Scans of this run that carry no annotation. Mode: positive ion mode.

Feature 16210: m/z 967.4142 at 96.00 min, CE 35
mass	rel. int. %
332.393	14
427.676	14
532.334	15
582.323	15
669.638	18
698.138	25
766.643	16
769.783	14
785.380	18
804.543	17
904.683	14
905.601	14
920.563	20
931.228	17
935.339	25
948.636	100
949.665	96
951.010	47

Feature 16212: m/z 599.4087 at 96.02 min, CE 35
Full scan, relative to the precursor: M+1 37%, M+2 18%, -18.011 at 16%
mass	rel. int. %
203.126	10
220.967	29
222.095	10
225.156	9
311.295	12
316.690	9
324.910	10
333.028	9
379.401	10
411.389	14
508.452	41
509.477	15
526.537	9
543.542	13
564.522	12
565.550	17
582.435	100
583.472	85

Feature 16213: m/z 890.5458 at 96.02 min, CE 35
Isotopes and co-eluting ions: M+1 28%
mass	rel. int. %
271.018	34
519.471	27
531.464	38
545.635	27
564.564	25
573.642	23
587.462	36
598.469	22
615.876	36
657.295	21
681.287	23
689.609	20
722.882	28
748.787	20
761.590	28
789.817	28
871.632	100
872.614	87

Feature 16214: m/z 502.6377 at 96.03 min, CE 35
mass	rel. int. %
314.377	4
316.202	4
355.148	8
392.462	13
410.405	19
420.773	6
428.457	15
445.379	5
456.290	5
474.493	7
475.483	4
483.667	6
484.482	64
485.364	100

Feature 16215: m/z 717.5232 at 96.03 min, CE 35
mass	rel. int. %
491.280	33
493.389	19
505.385	15
545.457	22
559.449	26
573.516	14
583.477	34
590.632	18
591.566	16
605.469	20
617.499	30
625.572	24
643.423	22
656.530	13
681.614	18
686.896	14
699.346	100
700.253	19

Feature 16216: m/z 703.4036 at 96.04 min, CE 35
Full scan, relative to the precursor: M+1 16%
mass	rel. int. %
425.345	100
453.319	19
491.347	54
503.385	5
519.401	89
684.448	10
685.371	13

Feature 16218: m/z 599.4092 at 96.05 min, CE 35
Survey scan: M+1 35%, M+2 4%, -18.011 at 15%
mass	rel. int. %
207.148	8
221.164	30
249.184	6
287.076	6
299.338	12
311.175	6
365.294	8
373.183	6
377.348	9
391.335	13
419.462	6
425.301	6
431.260	10
489.520	6
507.372	38
543.369	7
563.443	16
581.336	100

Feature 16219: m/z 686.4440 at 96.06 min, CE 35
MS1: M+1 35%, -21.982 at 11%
mass	rel. int. %
405.435	22
431.427	34
468.555	22
484.706	19
488.519	43
541.505	19
551.575	27
570.504	25
591.923	26
613.860	22
627.633	20
629.674	28
630.589	48
640.302	38
650.538	60
654.311	26
667.537	41
668.571	100

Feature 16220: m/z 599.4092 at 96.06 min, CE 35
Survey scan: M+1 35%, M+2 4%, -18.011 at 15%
mass	rel. int. %
208.997	10
221.168	26
222.248	12
288.273	11
299.141	9
300.282	13
313.361	10
392.279	12
432.401	9
435.324	9
507.181	11
508.382	43
509.527	10
543.515	12
564.480	23
565.523	16
582.520	100
583.461	94

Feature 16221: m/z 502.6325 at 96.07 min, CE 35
mass	rel. int. %
354.780	7
355.435	6
359.211	5
371.065	5
391.421	6
392.375	19
404.314	8
410.445	20
428.409	9
446.411	5
458.513	6
466.440	13
470.559	7
471.322	7
483.753	5
484.510	58
485.389	100
487.389	5

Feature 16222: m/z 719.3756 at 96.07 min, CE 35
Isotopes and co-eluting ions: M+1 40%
mass	rel. int. %
231.080	13
407.480	18
441.162	100
469.245	25
491.492	15
508.245	13
519.439	97
520.494	25
535.315	13
539.741	13
561.646	15
619.689	20
657.710	29
659.520	13
676.741	18
701.462	59
702.263	56
703.064	13

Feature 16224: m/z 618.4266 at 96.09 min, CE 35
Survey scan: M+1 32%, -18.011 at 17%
mass	rel. int. %
221.126	16
225.062	15
233.107	16
247.164	10
255.304	11
261.187	11
273.144	10
311.250	11
365.343	10
377.328	10
391.286	11
431.425	21
490.327	13
525.547	10
581.603	19
582.442	56
599.452	100
600.452	55

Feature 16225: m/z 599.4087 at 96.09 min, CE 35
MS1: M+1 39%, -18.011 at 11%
mass	rel. int. %
206.998	10
209.013	9
221.150	39
233.149	12
299.306	9
365.368	10
377.351	12
387.407	10
391.231	27
419.294	10
431.397	10
507.398	71
525.423	11
541.502	9
553.601	8
563.429	32
580.840	47
581.584	100

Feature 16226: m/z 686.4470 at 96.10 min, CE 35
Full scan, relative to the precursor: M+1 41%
mass	rel. int. %
379.153	20
462.764	25
491.753	41
544.552	26
551.380	26
552.511	25
572.685	65
587.997	27
597.442	32
599.488	27
623.510	24
626.481	53
628.399	29
640.829	21
642.331	28
667.888	100
668.691	68
670.402	23

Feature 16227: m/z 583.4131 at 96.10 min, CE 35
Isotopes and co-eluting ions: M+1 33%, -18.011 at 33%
mass	rel. int. %
221.067	11
343.288	8
349.365	8
367.357	7
415.509	8
431.258	10
473.493	8
491.540	45
509.432	14
523.416	8
533.570	7
537.484	8
539.357	22
540.375	8
546.502	9
547.375	14
564.474	27
565.577	100

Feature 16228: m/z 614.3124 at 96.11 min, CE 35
mass	rel. int. %
289.134	8
333.313	7
355.343	10
357.228	11
403.715	8
479.651	6
523.539	8
539.511	15
553.686	9
555.677	8
567.572	20
568.609	8
572.227	10
577.481	17
578.709	7
595.458	100
596.423	45
597.394	16

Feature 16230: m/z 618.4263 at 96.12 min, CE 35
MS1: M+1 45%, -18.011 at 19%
mass	rel. int. %
209.159	13
221.133	17
225.162	20
233.119	16
263.290	12
287.267	10
377.203	11
383.337	10
414.483	13
431.341	22
490.514	11
525.253	10
559.611	11
567.363	11
581.726	20
582.609	49
599.467	100
600.449	67

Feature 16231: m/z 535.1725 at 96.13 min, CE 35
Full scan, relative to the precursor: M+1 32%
mass	rel. int. %
223.238	20
287.247	10
293.239	14
329.211	8
367.176	11
403.337	10
431.798	10
447.377	16
473.484	10
475.225	13
476.573	28
477.509	10
490.494	14
491.479	22
498.403	11
499.348	26
516.528	86
517.530	100

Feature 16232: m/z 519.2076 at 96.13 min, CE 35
mass	rel. int. %
271.051	8
371.228	100
372.235	8
501.392	9

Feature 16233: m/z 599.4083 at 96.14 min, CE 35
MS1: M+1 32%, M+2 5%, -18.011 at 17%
mass	rel. int. %
203.147	7
207.162	7
221.146	31
223.236	7
233.106	18
299.289	12
365.335	9
373.277	7
377.403	9
391.331	18
507.351	59
508.298	24
525.498	11
543.445	8
563.504	13
564.494	13
581.424	100
582.443	57

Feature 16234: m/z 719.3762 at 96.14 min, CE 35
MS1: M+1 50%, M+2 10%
mass	rel. int. %
295.138	12
441.222	99
442.095	19
507.358	13
519.389	100
520.374	27
535.273	22
547.495	15
563.826	24
594.892	14
614.060	21
619.530	16
659.674	17
661.586	15
675.594	13
687.519	16
701.540	50
702.672	58

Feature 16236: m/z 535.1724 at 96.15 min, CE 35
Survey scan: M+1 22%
mass	rel. int. %
286.933	13
291.315	14
313.270	11
327.231	12
333.342	17
335.414	15
355.194	13
371.219	13
409.359	15
447.258	15
461.283	20
474.670	11
475.448	30
476.657	11
489.506	15
507.652	11
516.505	60
517.425	100

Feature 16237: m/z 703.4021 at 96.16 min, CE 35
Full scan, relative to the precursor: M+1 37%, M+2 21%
mass	rel. int. %
425.255	100
453.389	4
491.357	25
519.430	79
685.080	6

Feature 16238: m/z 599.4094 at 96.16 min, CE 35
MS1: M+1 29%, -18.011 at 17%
mass	rel. int. %
221.181	36
235.222	7
299.288	7
311.258	7
373.438	6
377.441	8
391.361	19
419.383	7
441.093	6
507.424	43
508.423	13
515.422	6
541.496	9
543.488	6
563.549	16
564.577	9
581.533	100
582.600	40

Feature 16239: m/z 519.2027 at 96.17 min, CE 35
mass	rel. int. %
271.186	7
371.198	100
372.210	7
500.390	5
501.482	14

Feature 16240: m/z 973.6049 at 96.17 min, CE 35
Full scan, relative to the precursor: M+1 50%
mass	rel. int. %
549.153	44
585.181	28
587.350	25
629.158	25
789.820	23
792.616	25
806.512	23
839.326	33
855.739	25
863.414	36
897.689	30
899.564	29
913.507	27
927.349	59
928.647	43
936.972	37
954.540	97
955.432	100

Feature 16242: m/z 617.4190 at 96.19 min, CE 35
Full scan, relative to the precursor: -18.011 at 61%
mass	rel. int. %
207.131	5
209.201	6
221.189	7
233.273	5
300.246	6
355.332	8
365.240	5
377.408	7
379.449	6
391.402	7
413.348	6
431.268	31
443.266	7
524.588	11
559.495	18
581.524	16
598.665	47
599.550	100

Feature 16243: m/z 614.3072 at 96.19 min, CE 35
mass	rel. int. %
307.309	8
327.085	8
377.399	8
386.738	8
395.282	7
415.248	8
433.321	8
455.359	7
482.040	8
485.539	8
510.227	8
521.356	8
553.715	8
567.421	9
568.686	8
577.644	15
595.496	100
596.443	41

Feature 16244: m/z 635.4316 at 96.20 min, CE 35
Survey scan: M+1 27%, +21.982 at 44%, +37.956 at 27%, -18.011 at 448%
mass	rel. int. %
293.206	9
351.247	8
353.290	14
433.510	12
447.383	14
453.275	10
493.601	7
549.414	8
561.154	8
574.530	10
575.538	16
577.225	10
589.383	8
598.360	21
599.600	17
616.560	60
617.433	100
618.385	14

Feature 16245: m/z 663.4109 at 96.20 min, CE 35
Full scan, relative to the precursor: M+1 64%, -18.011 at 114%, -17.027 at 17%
mass	rel. int. %
483.452	4
491.237	5
495.387	9
501.493	6
529.482	4
551.391	34
602.862	5
606.160	5
607.436	100
616.795	6
635.588	5
644.840	9
645.686	32

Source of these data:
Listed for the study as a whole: Petroselinum crispum, blank sample
Acquired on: LTQ-FT (Thermo Fisher Scientific)
Sample: cultivar: Paramount; organism: Petroselinum crispum; tissue: shoot; treatment: cultivation shelf grown
Data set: LC-MS analysis of parsley
Repository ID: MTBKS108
